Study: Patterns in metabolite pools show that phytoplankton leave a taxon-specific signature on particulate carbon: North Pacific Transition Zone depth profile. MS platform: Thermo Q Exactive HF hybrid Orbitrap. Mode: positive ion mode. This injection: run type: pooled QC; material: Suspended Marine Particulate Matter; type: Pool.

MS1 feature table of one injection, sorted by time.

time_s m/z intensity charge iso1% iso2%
102 396.275 1.8e5 - - -
102 163.075 1.5e5 - - -
102 228.196 1.1e5 - - -
102 338.238 7.5e4 - - -
102 158.154 5.9e4 - - -
102 382.222 5.1e4 - - -
102 114.055 4.1e4 - - -
103 412.270 8.1e4 1 37 -
103 358.259 6.0e4 - - -
103 251.128 5.9e4 - - -
103 192.139 5.0e4 - - -
103 316.212 4.4e4 - - -
103 152.118 4.1e4 - - -
104 256.175 2.2e5 - - -
104 234.134 1.7e5 - - -
104 173.081 1.2e5 - - -
104 113.060 1.0e5 - - -
104 368.243 9.1e4 - - -
104 337.237 7.5e4 - - -
104 268.154 7.3e4 - - -
104 272.185 6.4e4 - - -
104 429.337 6.3e4 - - -
104 255.159 6.0e4 - - -
104 300.217 5.9e4 - - -
104 95.050 5.4e4 - - -
104 262.165 4.4e4 - - -
104 188.128 4.0e4 - - -
104 260.150 3.9e4 - - -
104 151.112 3.7e4 - - -
104 431.280 3.6e4 - - -
104 144.077 3.5e4 - - -
104 336.148 3.2e4 - - -
104 356.227 1.2e5 - - -
104 249.185 6.0e4 - - -
104 207.159 5.6e4 - - -
104 340.212 5.4e4 - - -
104 445.332 5.3e4 - - -
104 277.143 5.0e4 - - -
104 295.154 5.0e4 - - -
104 234.912 4.9e4 - - -
